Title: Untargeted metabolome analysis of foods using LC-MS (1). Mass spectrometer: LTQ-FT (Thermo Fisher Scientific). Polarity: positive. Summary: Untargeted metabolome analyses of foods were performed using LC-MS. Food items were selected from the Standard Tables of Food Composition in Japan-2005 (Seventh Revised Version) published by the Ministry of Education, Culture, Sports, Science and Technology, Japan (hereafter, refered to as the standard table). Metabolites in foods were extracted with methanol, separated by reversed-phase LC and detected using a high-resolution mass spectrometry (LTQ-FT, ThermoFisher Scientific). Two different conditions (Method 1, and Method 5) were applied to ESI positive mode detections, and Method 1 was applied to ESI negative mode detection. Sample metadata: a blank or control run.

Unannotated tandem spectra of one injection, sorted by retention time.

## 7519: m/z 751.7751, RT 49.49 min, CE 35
strong (>30%): 520.740 551.879 694.295 726.302 733.034
medium (5-30%): 575.136 652.313 690.629

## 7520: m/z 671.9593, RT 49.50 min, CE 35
strong (>30%): 317.696 557.874 585.377

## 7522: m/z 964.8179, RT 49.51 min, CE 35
strong (>30%): 257.003 481.139 777.323

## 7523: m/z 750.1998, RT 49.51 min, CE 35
strong (>30%): 263.591

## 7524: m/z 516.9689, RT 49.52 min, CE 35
strong (>30%): 219.689 498.702

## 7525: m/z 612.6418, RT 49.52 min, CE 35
strong (>30%): 356.879 385.253 558.741 570.841 582.737 593.074 594.093 595.351 596.471
medium (5-30%): 541.041

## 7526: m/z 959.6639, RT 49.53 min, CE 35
strong (>30%): 264.892 395.413 454.050 829.046

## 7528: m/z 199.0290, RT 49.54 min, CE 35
strong (>30%): 135.019 157.954 180.897
medium (5-30%): 83.025 96.954 106.908 109.006 121.050 128.147 163.054

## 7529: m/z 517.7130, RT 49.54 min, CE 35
strong (>30%): 249.300 301.180 460.127 472.176 499.209 500.415
medium (5-30%): 456.229 473.975 480.906 482.313

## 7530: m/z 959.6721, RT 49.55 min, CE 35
strong (>30%): 946.087
medium (5-30%): 768.983 829.117

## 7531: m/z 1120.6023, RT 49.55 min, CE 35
strong (>30%): 576.500 663.949 703.719 990.192 992.982 1004.102 1004.788
medium (5-30%): 370.056

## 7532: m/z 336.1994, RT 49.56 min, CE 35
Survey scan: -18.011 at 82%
strong (>30%): 123.150 251.191 262.127 309.111 317.982 318.713 327.714
medium (5-30%): 151.151 294.731 308.197

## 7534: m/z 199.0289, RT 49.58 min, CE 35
strong (>30%): 78.879 80.939 82.994 87.026 95.042 97.006 110.997 153.122 157.959 181.232

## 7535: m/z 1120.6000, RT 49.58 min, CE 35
strong (>30%): 990.294
medium (5-30%): 550.135

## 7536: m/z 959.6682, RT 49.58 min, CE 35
strong (>30%): 910.220 922.176 941.827
medium (5-30%): 815.751 870.878 920.465 929.826 931.583 940.857 950.223

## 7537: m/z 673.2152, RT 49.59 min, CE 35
strong (>30%): 593.521 656.289
medium (5-30%): 421.011 446.100 614.532 627.089 628.604

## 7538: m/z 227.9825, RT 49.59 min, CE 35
strong (>30%): 186.879
medium (5-30%): 219.118
weak (<5%): 170.191 209.180

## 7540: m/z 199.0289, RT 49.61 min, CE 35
strong (>30%): 82.933 96.999 106.982 110.891 120.966 125.101 157.935 180.925
medium (5-30%): 122.028 163.058

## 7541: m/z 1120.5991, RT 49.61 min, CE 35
strong (>30%): 854.685 978.028 1050.636
medium (5-30%): 952.111

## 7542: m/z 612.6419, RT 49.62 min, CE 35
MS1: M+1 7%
strong (>30%): 484.468 596.900
medium (5-30%): 595.140

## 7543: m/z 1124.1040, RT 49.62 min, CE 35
strong (>30%): 880.223 992.169
medium (5-30%): 835.344 890.543 891.295 1077.430

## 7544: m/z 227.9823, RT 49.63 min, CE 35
strong (>30%): 186.968

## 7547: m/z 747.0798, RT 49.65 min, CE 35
strong (>30%): 349.946 652.671 683.155 696.526 703.123 705.960 729.148 744.800
medium (5-30%): 712.780

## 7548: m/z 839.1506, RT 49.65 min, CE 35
strong (>30%): 776.827 815.809 820.825
medium (5-30%): 520.130 548.285

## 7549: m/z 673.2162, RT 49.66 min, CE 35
strong (>30%): 200.857 486.718 515.011 577.187 613.021 636.826 651.787 654.740

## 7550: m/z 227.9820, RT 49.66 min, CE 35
strong (>30%): 186.925
weak (<5%): 191.196 209.016 210.089

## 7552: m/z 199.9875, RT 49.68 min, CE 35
strong (>30%): 158.913
medium (5-30%): 98.058 158.025

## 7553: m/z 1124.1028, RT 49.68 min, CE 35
strong (>30%): 306.290 1105.728
medium (5-30%): 769.171 892.351 938.092 991.396 1008.013 1055.429 1078.641

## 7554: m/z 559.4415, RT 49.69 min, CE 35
strong (>30%): 154.348 245.344 472.247

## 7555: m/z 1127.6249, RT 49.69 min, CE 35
strong (>30%): 582.744 736.516 1039.920 1090.096

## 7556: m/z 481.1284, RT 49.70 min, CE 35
strong (>30%): 313.192 423.386 435.247 463.330 463.977 472.902
medium (5-30%): 311.110 406.133 433.720 439.995

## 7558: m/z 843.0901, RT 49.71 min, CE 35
strong (>30%): 663.064 825.058 825.881

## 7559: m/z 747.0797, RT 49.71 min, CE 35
strong (>30%): 430.238 723.858 738.616
medium (5-30%): 327.182 575.405 666.745 702.668 710.705 728.912 740.722

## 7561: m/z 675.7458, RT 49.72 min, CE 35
strong (>30%): 544.303 602.001 602.818 666.273
medium (5-30%): 553.486 630.178 655.843 657.281

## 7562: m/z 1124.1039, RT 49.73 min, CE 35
strong (>30%): 825.491 950.183
medium (5-30%): 849.637

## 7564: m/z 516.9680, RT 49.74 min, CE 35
strong (>30%): 364.276 411.231 454.344 456.012 470.897 474.180 481.177 494.276 498.904
medium (5-30%): 347.836

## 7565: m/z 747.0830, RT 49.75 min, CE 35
strong (>30%): 404.264 563.424 650.292 728.748
medium (5-30%): 344.657 507.481 591.626 624.369 661.372

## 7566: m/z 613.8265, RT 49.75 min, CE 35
strong (>30%): 199.145 220.876 249.936 459.268 524.386 578.076 585.366 593.737 597.422 605.253

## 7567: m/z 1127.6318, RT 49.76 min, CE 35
strong (>30%): 1063.610 1083.479 1109.759 1113.232
medium (5-30%): 1026.612

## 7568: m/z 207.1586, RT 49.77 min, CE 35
strong (>30%): 133.005 144.942 151.066
medium (5-30%): 88.950 165.148 185.924 188.994
weak (<5%): 149.025 160.994

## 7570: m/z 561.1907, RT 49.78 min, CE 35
strong (>30%): 193.048 502.802 510.079 517.116 519.972 524.753 526.187 529.940 542.971 548.938

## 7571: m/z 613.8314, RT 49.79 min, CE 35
strong (>30%): 542.021 570.217 577.575 595.368 599.461
medium (5-30%): 411.085 497.806 506.594 596.009 613.835

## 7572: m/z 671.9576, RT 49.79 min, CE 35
strong (>30%): 394.817 574.424 575.031 609.150 625.441 629.813 653.594
medium (5-30%): 491.350 626.056 646.925

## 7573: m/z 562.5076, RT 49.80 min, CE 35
strong (>30%): 358.013 375.374 506.100 526.392 531.088 539.611 543.936 545.171 550.562 560.821

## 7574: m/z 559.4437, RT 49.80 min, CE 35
strong (>30%): 302.069 425.828 436.139 500.156 523.019 524.926 542.618
medium (5-30%): 361.236 470.494 538.393

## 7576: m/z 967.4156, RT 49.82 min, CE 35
strong (>30%): 713.921 949.823 958.581
medium (5-30%): 365.772 409.852 816.003 930.977 948.336 953.540

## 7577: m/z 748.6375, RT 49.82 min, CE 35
strong (>30%): 594.353 634.644

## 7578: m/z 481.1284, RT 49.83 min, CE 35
strong (>30%): 309.210 414.354 435.289 440.235 445.292 450.808 457.520 458.532 463.021 464.445

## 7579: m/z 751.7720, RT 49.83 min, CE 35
strong (>30%): 584.370 600.809 688.519 725.877 733.819
medium (5-30%): 420.314 624.028 654.060 715.249 734.503

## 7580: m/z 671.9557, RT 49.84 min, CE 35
strong (>30%): 279.221 458.494 601.727 609.809 654.006 655.083
medium (5-30%): 523.731 528.206 611.803 636.399

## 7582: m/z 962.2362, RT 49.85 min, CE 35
strong (>30%): 493.368 768.128 909.300 925.967 949.295
medium (5-30%): 355.009 855.915

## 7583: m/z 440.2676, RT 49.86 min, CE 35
strong (>30%): 255.266 395.710 420.891 431.281
medium (5-30%): 177.215 404.131 411.905

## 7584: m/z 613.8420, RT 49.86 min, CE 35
strong (>30%): 503.008 542.238 569.659 585.287
medium (5-30%): 483.276 558.286 567.410 591.744

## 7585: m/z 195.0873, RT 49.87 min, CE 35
strong (>30%): 138.045
medium (5-30%): 109.868 132.992 134.936 153.993 177.132
weak (<5%): 137.046 139.042 151.002 167.081

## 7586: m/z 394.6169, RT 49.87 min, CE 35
strong (>30%): 348.979 358.725 376.263
medium (5-30%): 148.981 198.955 255.216 267.072 350.273 357.060 385.674

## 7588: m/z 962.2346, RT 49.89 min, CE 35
strong (>30%): 836.065 903.602 926.028 944.628
medium (5-30%): 568.114

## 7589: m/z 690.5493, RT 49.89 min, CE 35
strong (>30%): 651.876 668.117 673.958
medium (5-30%): 521.191 577.222 583.706 600.222 666.319 672.484

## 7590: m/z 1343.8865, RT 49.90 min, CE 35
strong (>30%): 376.343 1297.611 1325.523
medium (5-30%): 1086.535 1321.766
weak (<5%): 834.052

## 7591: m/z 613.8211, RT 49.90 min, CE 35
strong (>30%): 477.700 516.293 581.595 584.324
medium (5-30%): 345.780 400.151 466.090 511.714 541.339 556.373

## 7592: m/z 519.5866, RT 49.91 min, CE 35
strong (>30%): 251.282 415.300 470.352 472.464 483.074 501.422 502.700 509.974
medium (5-30%): 447.121 500.207

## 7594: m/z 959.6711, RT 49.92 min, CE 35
strong (>30%): 845.429 916.054

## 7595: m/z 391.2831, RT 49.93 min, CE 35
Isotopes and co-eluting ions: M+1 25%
strong (>30%): 148.812 166.932 279.740 356.946
medium (5-30%): 140.954 164.920 243.266 261.129 325.123 363.428

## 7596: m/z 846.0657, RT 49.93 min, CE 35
strong (>30%): 813.543 831.383
medium (5-30%): 563.221 827.671

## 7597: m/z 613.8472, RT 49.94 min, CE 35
strong (>30%): 554.756 570.512 595.558
medium (5-30%): 287.088 444.235 479.558 523.948 557.209 568.204 605.113

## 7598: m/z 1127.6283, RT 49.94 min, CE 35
strong (>30%): 1080.639 1090.428

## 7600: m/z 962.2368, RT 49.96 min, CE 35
strong (>30%): 741.819 844.923 878.021
medium (5-30%): 890.532

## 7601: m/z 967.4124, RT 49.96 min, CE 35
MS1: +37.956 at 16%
strong (>30%): 948.969

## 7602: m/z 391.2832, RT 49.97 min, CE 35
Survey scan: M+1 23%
strong (>30%): 148.967 150.041 167.063 278.946 280.148 357.256 374.145 374.929
medium (5-30%): 167.951 350.200

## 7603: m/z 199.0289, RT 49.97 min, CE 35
strong (>30%): 97.008 157.927 163.033 181.111
medium (5-30%): 82.996 93.048 95.067 107.009 111.083 138.970

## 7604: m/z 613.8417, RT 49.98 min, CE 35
strong (>30%): 282.859 471.391 560.232 568.069 595.422 607.199
medium (5-30%): 437.389 515.154 573.604 596.546

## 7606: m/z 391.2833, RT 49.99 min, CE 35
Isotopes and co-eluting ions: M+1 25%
strong (>30%): 148.994 149.899 166.958 167.972 278.914 279.965 356.200 374.411
medium (5-30%): 313.678 329.159

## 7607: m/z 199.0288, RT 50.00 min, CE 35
strong (>30%): 157.913 181.062
medium (5-30%): 71.002 81.006 84.022 92.933 97.042 125.998 135.029 163.208

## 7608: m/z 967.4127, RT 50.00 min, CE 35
strong (>30%): 580.381 907.842 910.930 949.374 950.174
medium (5-30%): 472.450 644.878 920.663 931.210

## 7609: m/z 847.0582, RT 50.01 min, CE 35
strong (>30%): 447.842 828.856
medium (5-30%): 392.293 454.207 589.845

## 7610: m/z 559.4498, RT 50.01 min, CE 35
strong (>30%): 479.115 522.906 540.785 543.075
medium (5-30%): 249.893 476.880 531.355

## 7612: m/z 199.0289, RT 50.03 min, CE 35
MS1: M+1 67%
strong (>30%): 157.834 181.046
medium (5-30%): 80.886 94.985 97.048 100.072 106.901 111.019 114.133 120.890

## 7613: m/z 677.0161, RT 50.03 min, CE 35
strong (>30%): 585.178 640.550 659.413 667.989
medium (5-30%): 445.241 457.227 480.763 577.024 631.386 649.858

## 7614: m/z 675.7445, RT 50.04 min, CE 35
strong (>30%): 430.865 453.431 472.026 528.495 583.161 587.067 648.936
medium (5-30%): 539.332 620.191 666.826

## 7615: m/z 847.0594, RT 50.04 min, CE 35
strong (>30%): 614.741 821.881
medium (5-30%): 530.843 665.019 681.231 773.409 805.052 811.739 819.081 828.747

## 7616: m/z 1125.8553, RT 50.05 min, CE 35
strong (>30%): 311.948 327.035

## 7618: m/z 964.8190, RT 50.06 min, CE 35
strong (>30%): 838.101 921.561 946.204

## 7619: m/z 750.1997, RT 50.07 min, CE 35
strong (>30%): 317.070 417.931 486.923 622.914 707.934 719.539 723.706 732.106 732.914 741.658

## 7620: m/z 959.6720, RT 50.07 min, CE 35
strong (>30%): 571.443 630.748 788.672 929.975 937.530
medium (5-30%): 299.728 642.494 807.886 810.737 945.485

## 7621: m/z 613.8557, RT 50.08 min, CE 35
strong (>30%): 286.887 404.021 486.069 513.411 568.311 573.909 595.017 596.048
medium (5-30%): 577.018 599.412

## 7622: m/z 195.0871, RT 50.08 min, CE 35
strong (>30%): 132.849 137.993
medium (5-30%): 88.978 119.056 123.925 135.000 152.988

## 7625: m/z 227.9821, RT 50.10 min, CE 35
strong (>30%): 186.865
weak (<5%): 210.062

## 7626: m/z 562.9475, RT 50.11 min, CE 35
strong (>30%): 261.305 382.228 516.859 544.622 545.292
medium (5-30%): 376.408 455.444

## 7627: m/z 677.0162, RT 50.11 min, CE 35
strong (>30%): 484.475 510.280 529.591 548.991 629.965 658.706 659.992 661.816 670.143
medium (5-30%): 564.984

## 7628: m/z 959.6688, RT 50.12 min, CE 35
strong (>30%): 398.677 912.937

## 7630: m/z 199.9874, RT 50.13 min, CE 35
strong (>30%): 158.895
medium (5-30%): 157.999
weak (<5%): 182.212

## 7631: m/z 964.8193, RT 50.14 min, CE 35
strong (>30%): 744.525 959.909
medium (5-30%): 844.248

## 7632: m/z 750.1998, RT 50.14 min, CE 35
strong (>30%): 491.309 618.333 661.808 688.109 703.925
medium (5-30%): 268.216 602.153 654.014 732.018 733.052

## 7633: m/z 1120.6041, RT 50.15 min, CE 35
strong (>30%): 890.156 990.189 1102.098

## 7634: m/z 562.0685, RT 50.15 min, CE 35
strong (>30%): 459.325 478.311 501.385 523.967 530.961 536.292 543.527 544.213
medium (5-30%): 474.933 520.902

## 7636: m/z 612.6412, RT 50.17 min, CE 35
strong (>30%): 356.753 549.210 567.988 571.063 587.764 603.616
medium (5-30%): 593.105

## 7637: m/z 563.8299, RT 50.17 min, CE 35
strong (>30%): 393.026 471.839 491.585 547.392
medium (5-30%): 353.304 474.658 523.438 546.169

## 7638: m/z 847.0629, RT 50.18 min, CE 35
strong (>30%): 788.218 811.033 818.721 823.982 828.290 829.099 829.843
medium (5-30%): 423.791 747.232 751.149

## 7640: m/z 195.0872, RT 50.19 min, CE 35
strong (>30%): 137.931
medium (5-30%): 132.883 139.030 153.872 177.025
weak (<5%): 111.008 153.004

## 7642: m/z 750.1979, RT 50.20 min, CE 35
strong (>30%): 449.664 695.545 708.100 714.382 723.093 732.472
medium (5-30%): 633.098 671.147 703.529 742.753

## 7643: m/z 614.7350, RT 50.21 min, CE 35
strong (>30%): 413.237 508.065 519.176 533.509 573.314
medium (5-30%): 384.265 464.356 502.958 557.529 578.031
